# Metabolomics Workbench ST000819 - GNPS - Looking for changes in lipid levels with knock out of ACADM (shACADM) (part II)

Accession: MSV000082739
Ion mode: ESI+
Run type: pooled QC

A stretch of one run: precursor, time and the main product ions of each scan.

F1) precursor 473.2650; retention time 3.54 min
strong (>30%): 473.2620
medium (5-30%): 59.0635 413.2690
weak (<5%): 88.1116 295.1925 353.2050 413.3106 414.2585 414.2667 420.3878 424.3850 456.3914

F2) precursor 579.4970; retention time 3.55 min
strong (>30%): 561.4844 579.4944
medium (5-30%): 59.0628 419.3827 543.4780
weak (<5%): 279.2357 280.2300 281.2417 393.3578 419.3385 519.3485 525.4549 525.4809 561.4082

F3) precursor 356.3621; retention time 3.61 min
strong (>30%): 59.0638 339.3248 356.3633
medium (5-30%): 88.1135 102.1250 121.0624 165.0944 227.1238 249.1800 298.3083 321.3070 339.1955 339.2263 339.2852

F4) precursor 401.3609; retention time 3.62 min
strong (>30%): 109.1014 365.3387 383.3496
medium (5-30%): 127.1131 239.2393
weak (<5%): 59.0640 67.0575 81.0720 88.1129 97.0643 123.1182 177.1249 271.2066 325.2891

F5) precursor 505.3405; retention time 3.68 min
strong (>30%): 505.3396
medium (5-30%): 59.0637
weak (<5%): 133.0818 187.1510 193.0472 237.0732 328.2880 338.2184 447.3756 470.3569 487.4223 496.8787 503.7367 503.8069

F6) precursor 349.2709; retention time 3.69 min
strong (>30%): 349.2711
medium (5-30%): 296.9136 314.2794
weak (<5%): 109.1012 253.9967 265.1661 266.1749 286.8889 289.1461 314.9148 314.9343 331.9618 332.0016 332.2691

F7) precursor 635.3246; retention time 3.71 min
strong (>30%): 635.3243
medium (5-30%): 219.1722 467.1385 523.2025 579.2647
weak (<5%): 59.0633 163.1086 241.1976 250.1726 271.2118 279.1189 335.1792 361.0981 391.2750

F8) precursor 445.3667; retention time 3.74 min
strong (>30%): 427.3545 445.3634
medium (5-30%): 59.0633 165.0899 167.0698 231.1321 428.3624
weak (<5%): 57.0730 219.1393 245.1588 254.9664 409.3489 417.1566 428.3206

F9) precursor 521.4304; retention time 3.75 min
strong (>30%): 59.0641 504.3179
medium (5-30%): 102.1375 149.0234 349.2274 440.3793 445.3680 461.2652 468.3928 485.3896 503.3705 503.4403 504.2964 504.4161

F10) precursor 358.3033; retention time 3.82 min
strong (>30%): 341.0922 358.3072
medium (5-30%): 256.9654
weak (<5%): 88.1130 152.0593 165.0694 228.0979 229.0380 265.0622 273.2550 281.2640 309.2811 341.1823 341.3033

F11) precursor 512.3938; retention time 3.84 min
strong (>30%): 133.0845 327.2026 379.3556 421.3690 449.3657 467.3723 477.3620 495.3734
medium (5-30%): 335.3250 361.3280 403.3575 431.3594 435.3409 495.4221

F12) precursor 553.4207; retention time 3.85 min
strong (>30%): 553.4286
medium (5-30%): 59.0646 517.4513
weak (<5%): 219.2112 255.2323 419.1836 493.2511 499.4463 517.4901 518.4103 518.4858 535.3354 535.4686 536.4709

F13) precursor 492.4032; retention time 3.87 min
strong (>30%): 102.1281 475.2968 492.4012
medium (5-30%): 101.1091 149.0201 251.0463 307.1097 363.1723 419.2350
weak (<5%): 60.0848 88.1114 325.2128 391.2764 399.0594

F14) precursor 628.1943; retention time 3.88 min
strong (>30%): 355.0688 371.1010 628.1945
medium (5-30%): 223.0634 266.9987 281.0495 297.0802 341.0161 429.0882 445.1195 593.1530 611.1667
weak (<5%): 207.0330 611.3254

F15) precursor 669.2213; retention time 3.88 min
strong (>30%): 669.2173
medium (5-30%): 59.0638
weak (<5%): 279.0826 279.0944 609.2555 609.3286 633.4310 652.3795

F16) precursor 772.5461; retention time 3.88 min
strong (>30%): 754.5353 772.5447
medium (5-30%): 184.0730

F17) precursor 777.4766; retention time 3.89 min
strong (>30%): 219.1739 648.3276 759.5653 777.4808
medium (5-30%): 179.1055 468.2204 524.2748 592.2771 630.3170 704.3965 717.3764 742.4470 759.4838 759.5231

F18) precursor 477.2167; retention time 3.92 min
strong (>30%): 228.9998 435.1716 477.2146
medium (5-30%): 165.0311 183.0394 379.1096 414.9594 417.1520 460.2785
weak (<5%): 59.0681 147.0175 159.0149 372.9768 442.3391

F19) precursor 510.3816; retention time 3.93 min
strong (>30%): 433.3323
medium (5-30%): 88.1134 153.0558 184.0734 417.3272 417.3445 447.4258 457.4025 459.3481 493.4914
weak (<5%): 118.1241 475.3518 492.3511 493.3788

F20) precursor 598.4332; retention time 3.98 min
strong (>30%): 405.3722 545.4915 563.4968 581.5145 598.4290
medium (5-30%): 527.4742 545.3779 581.4065
weak (<5%): 307.2324 317.1989 429.3714 433.3962 509.4727 545.4113

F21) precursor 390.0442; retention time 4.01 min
strong (>30%): 355.2505 355.2793 373.3279
medium (5-30%): 217.1945 263.2374 307.1809 311.2961 341.2989 355.2199 373.1556 373.1884 373.2203 373.2721 373.3103

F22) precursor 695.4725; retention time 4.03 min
strong (>30%): 580.5374
medium (5-30%): 219.1729 413.2697 695.4811
weak (<5%): 59.0633 305.1741 635.4479 678.4362 678.4662

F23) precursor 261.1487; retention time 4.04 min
strong (>30%): 98.9758 99.9782 140.0034 158.9987
medium (5-30%): 88.1138 119.0903 141.0060 159.0282 159.9996 160.0355 201.0199 201.0556 226.1369 244.1270

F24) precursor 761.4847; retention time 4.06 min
strong (>30%): 219.1740 761.4836
medium (5-30%): 744.4564
weak (<5%): 179.1060 688.3956

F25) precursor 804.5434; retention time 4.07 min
strong (>30%): 413.2653 414.2694
medium (5-30%): 59.0629 184.0741
weak (<5%): 301.1385 621.4860 744.3862 786.4918 786.5654

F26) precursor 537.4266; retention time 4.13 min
strong (>30%): 537.4229
medium (5-30%): 59.0638
weak (<5%): 281.0500 282.0525 337.2042 375.2855 450.3911 477.3215 479.3745 501.4641

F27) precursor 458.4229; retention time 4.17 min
strong (>30%): 88.1139 458.4201
medium (5-30%): 391.3640 398.2974 400.3784 405.3758 423.3669 423.3934 441.2860 441.3498 441.3880
weak (<5%): 297.2753 357.2788 397.2982

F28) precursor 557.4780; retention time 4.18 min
strong (>30%): 372.2332 419.4253 437.4365 465.4300 504.4478
medium (5-30%): 59.0629 371.2185 497.2196 497.3275 521.4487 522.4670 539.4581 540.2988 555.6777

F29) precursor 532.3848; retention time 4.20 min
strong (>30%): 532.3818
medium (5-30%): 129.0529 315.3062 351.2621 352.2580 353.3038 370.3309 412.2901 497.3794 515.3494 515.3964
weak (<5%): 313.2704 333.3130 413.3268

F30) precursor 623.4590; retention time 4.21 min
strong (>30%): 623.4595
medium (5-30%): 59.0659 606.5494
weak (<5%): 579.2809 587.4608 588.4905 588.5233 605.4219 606.2887

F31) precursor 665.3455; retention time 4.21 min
strong (>30%): 665.3462
medium (5-30%): 119.0853 133.0638 237.1628 411.1773 429.1854
weak (<5%): 235.1463 279.1207 307.1224 413.1984 441.1927 531.2690 545.2569 605.4493

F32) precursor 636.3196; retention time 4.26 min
strong (>30%): 619.2934
medium (5-30%): 589.2832 636.3190
weak (<5%): 563.2253

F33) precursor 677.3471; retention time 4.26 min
strong (>30%): 617.1803 677.3482
medium (5-30%): 59.0633 617.4391
weak (<5%): 100.1146 101.1070 184.0757 543.3554 579.5333 590.4078 616.1768 619.3865 641.4229 659.4998

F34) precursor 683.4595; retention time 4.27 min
strong (>30%): 666.3528 683.4524
medium (5-30%): 532.2805
weak (<5%): 59.0645 119.0838 133.0636 237.1633 411.1809 412.1796 442.1870 546.2587 623.2960 623.4258 642.2837

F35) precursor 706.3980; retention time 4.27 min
strong (>30%): 648.5116 706.4006
medium (5-30%): 88.1138 184.0754 391.2818 647.5212 653.4847 671.5032
weak (<5%): 132.1425 185.0805 413.2687 621.4105 646.4442 665.3865

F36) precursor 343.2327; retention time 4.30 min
strong (>30%): 59.0643 88.1146 163.0728 240.2290 343.2294
medium (5-30%): 162.9511 224.1070 256.1727 284.2900 308.3089 326.1717 326.2705 326.3150 326.3446

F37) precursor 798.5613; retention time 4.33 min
strong (>30%): 780.5526 798.5585
medium (5-30%): 184.0727 391.2831 739.4794
weak (<5%): 615.4850

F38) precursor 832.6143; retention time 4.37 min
strong (>30%): 756.5537 774.5664 832.6104
medium (5-30%): 184.0723
weak (<5%): 814.5800

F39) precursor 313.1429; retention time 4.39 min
strong (>30%): 91.0550 149.0235 313.1445
medium (5-30%): 205.0839 239.0788 278.2161 295.2199 296.2295
weak (<5%): 59.0674 84.0818 121.0318 165.1248 197.1332 295.2425

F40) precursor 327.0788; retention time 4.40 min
strong (>30%): 327.0771
medium (5-30%): 59.0639 98.9857 152.0594 153.0668 174.9915 215.0233 233.0394 250.9984 251.0505
weak (<5%): 88.1175 309.2189 310.1900 310.2264

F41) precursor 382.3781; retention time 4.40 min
strong (>30%): 59.0630 365.3484 382.3740
medium (5-30%): 88.1149 322.2048 340.3235 347.3367 364.3308 365.2425 365.2938
weak (<5%): 84.0797 102.1296 324.3148 365.2708

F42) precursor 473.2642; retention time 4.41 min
strong (>30%): 473.2662
medium (5-30%): 59.0636 413.2674
weak (<5%): 59.0746 149.0199 297.2734 298.2890 413.2881 414.2685

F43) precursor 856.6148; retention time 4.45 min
strong (>30%): 780.5524 798.5585
medium (5-30%): 184.0718 838.5483
weak (<5%): 794.4849 796.5419 838.6083

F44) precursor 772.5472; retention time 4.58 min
strong (>30%): 772.5478
medium (5-30%): 184.0733 754.5344

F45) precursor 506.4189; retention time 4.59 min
strong (>30%): 88.1137 377.0908 433.1525 489.2139 506.4188
medium (5-30%): 147.0178 321.0279 446.3798 489.1935 489.3044
weak (<5%): 88.0781 433.2470 446.3589 489.3871

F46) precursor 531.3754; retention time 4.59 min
strong (>30%): 531.3675
medium (5-30%): 489.2232
weak (<5%): 59.0623 263.1270

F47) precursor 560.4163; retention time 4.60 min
strong (>30%): 88.1139 542.4661
medium (5-30%): 93.0732 121.1059 159.1220 239.2352 313.2753
weak (<5%): 165.1013

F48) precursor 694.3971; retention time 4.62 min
strong (>30%): 694.3975
medium (5-30%): 74.0987 579.5336
weak (<5%): 509.1818 565.2491 621.3068

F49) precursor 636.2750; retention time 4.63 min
strong (>30%): 219.1712 565.2378 619.2964 621.3041 621.3137
medium (5-30%): 233.1866 509.1751 509.2012

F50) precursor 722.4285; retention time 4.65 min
strong (>30%): 621.3082 722.4202
medium (5-30%): 102.1280 509.1826 565.2452

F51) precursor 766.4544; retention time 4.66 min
strong (>30%): 146.1529 766.4520
medium (5-30%): 621.3102 622.3116 623.3198 665.3243
weak (<5%): 143.1557 184.0759 509.1832 510.1864 566.2392 567.2535 706.3098 748.5089

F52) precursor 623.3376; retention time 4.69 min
strong (>30%): 510.1884 511.1916 567.2534
medium (5-30%): 223.0506 224.0546 272.2085 279.1147 280.1176 335.1780 336.1800 337.1829 454.1244 455.1281 566.2507

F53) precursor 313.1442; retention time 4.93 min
strong (>30%): 91.0559 149.0220 205.0840 313.1416
medium (5-30%): 278.2193 295.2294 296.1889 296.2301
weak (<5%): 59.0626 84.0789 88.1135 91.0808 212.0893 253.2021

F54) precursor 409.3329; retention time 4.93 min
strong (>30%): 149.0220 150.0258 392.2869 409.3300
medium (5-30%): 71.0874 151.0757 167.0337 191.1048 251.1607 262.1515 279.1573 280.1568 321.2416 391.2816

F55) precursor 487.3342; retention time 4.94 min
strong (>30%): 375.2120 431.2613 469.3757 487.3300
medium (5-30%): 88.1127 180.1013 263.0815 319.1498 383.0249 427.3585 445.4056 469.3412 470.2697
weak (<5%): 445.3675

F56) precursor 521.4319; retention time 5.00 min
strong (>30%): 59.0632 88.1152 503.3999 503.4360
medium (5-30%): 59.0741 89.1165 444.3751 445.3851 447.2650 461.3919 503.3591 504.2993 504.3240

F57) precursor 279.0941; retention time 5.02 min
strong (>30%): 98.9760 149.0227 201.0450 279.0927
medium (5-30%): 158.9958 159.0332 173.0536 205.0856 219.0538 219.0869
weak (<5%): 121.0290 177.0356 183.0371 219.0210

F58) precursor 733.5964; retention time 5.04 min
strong (>30%): 675.5414
medium (5-30%): 184.0732 733.5951

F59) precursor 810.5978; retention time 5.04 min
strong (>30%): 752.5226 792.5825 810.5930
medium (5-30%): 184.0727
weak (<5%): 750.4662

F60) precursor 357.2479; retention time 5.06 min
strong (>30%): 348.2433 357.2493
medium (5-30%): 162.9480 236.2354 279.2213 340.3360
weak (<5%): 86.0977 88.1139 118.9194 184.0725 222.0191 264.2705 340.1435 340.3555

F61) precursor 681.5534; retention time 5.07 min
strong (>30%): 681.5516
medium (5-30%): 498.4843 622.4761
weak (<5%): 468.4704 474.4707 492.4668 509.1924 621.2908 621.3171 621.3735 639.3160

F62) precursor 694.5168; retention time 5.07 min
strong (>30%): 694.5159
medium (5-30%): 474.4681 492.4800 579.5336 664.9788
weak (<5%): 184.0703 280.2640 357.2468 407.2333 448.7784 635.4371 636.4693 654.4174 692.2882

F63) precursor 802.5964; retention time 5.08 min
strong (>30%): 784.5844 802.5941
medium (5-30%): 184.0732

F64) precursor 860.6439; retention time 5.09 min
strong (>30%): 784.5834 802.5938
medium (5-30%): 184.0728

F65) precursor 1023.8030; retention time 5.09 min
strong (>30%): 675.5420 697.5228 1023.7903
medium (5-30%): 518.4933 519.4920 519.5174 537.4949 638.4508 843.6238 1005.6398 1005.6696
weak (<5%): 184.0769 1005.7343 1006.4908

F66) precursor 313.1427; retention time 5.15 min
strong (>30%): 91.0554 149.0244 313.1443
medium (5-30%): 205.0837 278.2181 296.2292
weak (<5%): 59.0608 59.0669 121.0239 133.1050 239.0726 277.2509 295.2343 296.1152

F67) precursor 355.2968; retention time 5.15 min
strong (>30%): 59.0632 355.2937
medium (5-30%): 88.1128 166.0830 166.0984 183.1123 199.0842 211.1393 253.1691 255.1209 295.2331 338.2311 338.3064 338.3378

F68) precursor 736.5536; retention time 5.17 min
strong (>30%): 678.5061 736.5572
medium (5-30%): 184.0733

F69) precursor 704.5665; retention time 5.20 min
strong (>30%): 704.5671
medium (5-30%): 184.0733 185.0762 186.0780
weak (<5%): 187.0811 686.5569 701.5573

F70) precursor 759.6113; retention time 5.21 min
strong (>30%): 701.5578
medium (5-30%): 184.0734 759.6108

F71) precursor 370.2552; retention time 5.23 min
strong (>30%): 370.2577
medium (5-30%): 162.9469 222.0195 262.2547 353.3482 361.2531
weak (<5%): 95.0862 118.9206 131.0847 132.1373 180.9526 317.3060 335.3212 353.2458

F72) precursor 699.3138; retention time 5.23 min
strong (>30%): 184.0719 640.4718 682.3995
medium (5-30%): 207.0281 364.1688 419.2377 579.5429 601.5132 639.1644 639.4429 654.4466 664.4990 681.5098

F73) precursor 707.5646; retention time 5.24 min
strong (>30%): 707.5677
medium (5-30%): 524.5018 648.4924
weak (<5%): 184.0755 494.4909 500.4821 518.5007

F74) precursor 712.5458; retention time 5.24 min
strong (>30%): 701.5588 712.5422
medium (5-30%): 184.0733 540.4748 664.4656
weak (<5%): 695.5146 702.5579

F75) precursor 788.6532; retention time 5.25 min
strong (>30%): 701.5570
medium (5-30%): 184.0733 770.6099 788.6638
weak (<5%): 723.5391 756.5438

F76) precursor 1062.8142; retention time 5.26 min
strong (>30%): 701.5551 723.5454
medium (5-30%): 184.0693 540.4922 664.4616 723.4886 724.5322
weak (<5%): 699.5343 724.5591

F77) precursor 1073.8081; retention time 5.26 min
strong (>30%): 723.5386 1073.8112
medium (5-30%): 664.4780 707.5615
weak (<5%): 540.4548 643.3176 664.4453 724.5341

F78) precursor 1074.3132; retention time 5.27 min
strong (>30%): 723.5393 724.5385 1074.3184
medium (5-30%): 664.4625
weak (<5%): 541.4576 541.4815 664.4357 665.4908

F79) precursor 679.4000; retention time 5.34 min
strong (>30%): 59.0632 184.0728 185.0768
medium (5-30%): 186.0782 621.3407

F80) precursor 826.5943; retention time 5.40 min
strong (>30%): 808.5839 826.5888
medium (5-30%): 184.0730
weak (<5%): 643.4670 767.4629

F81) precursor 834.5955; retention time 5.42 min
strong (>30%): 834.5958
medium (5-30%): 184.0722 775.5366 776.5693 816.5876
weak (<5%): 566.3210 649.5071 650.5278 651.5099 651.5440 711.5472 749.5652 752.5156 803.5262

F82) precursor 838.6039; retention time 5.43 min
strong (>30%): 780.5525 838.6088
medium (5-30%): 184.0727 820.6189

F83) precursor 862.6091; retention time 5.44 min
strong (>30%): 804.5528 862.6033
medium (5-30%): 184.0729
weak (<5%): 602.5209 775.5674 844.6216

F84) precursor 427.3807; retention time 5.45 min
strong (>30%): 185.1164 315.2603 397.2457
medium (5-30%): 121.1030 139.1170 157.1273 165.0915 297.2445 343.1882 344.1887 344.1991 409.3521 410.3924 410.4168

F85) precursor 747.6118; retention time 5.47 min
strong (>30%): 184.0734 689.5583 747.6014
weak (<5%): 729.5903

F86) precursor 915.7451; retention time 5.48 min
strong (>30%): 469.3308 469.3680 828.6146
medium (5-30%): 184.0731 638.5224 731.5312 749.4869 752.5303 755.5095 809.5999 810.5837 810.6194 897.6561 898.5527

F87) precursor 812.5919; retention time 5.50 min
strong (>30%): 754.5378 812.5966
medium (5-30%): 184.0730 794.6017
weak (<5%): 752.5168

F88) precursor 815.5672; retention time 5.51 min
strong (>30%): 815.5555
medium (5-30%): 184.0729 219.1744 233.1906 757.5463 797.6160
weak (<5%): 728.5636 732.5451 752.5203 756.4634 756.5417 783.5847 797.5276 798.5314

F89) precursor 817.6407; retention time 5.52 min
strong (>30%): 730.5371
medium (5-30%): 184.0741 817.6400
weak (<5%): 179.1061 219.1746 800.5260

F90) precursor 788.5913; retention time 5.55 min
strong (>30%): 730.5363 788.5904
medium (5-30%): 184.0732
weak (<5%): 770.6048

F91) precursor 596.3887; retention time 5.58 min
strong (>30%): 551.3273 596.3823
medium (5-30%): 369.3676 383.1430 439.1987 495.2609 533.4946 578.4556
weak (<5%): 88.1079 429.3719 439.2216 561.4971 561.5405 579.5024
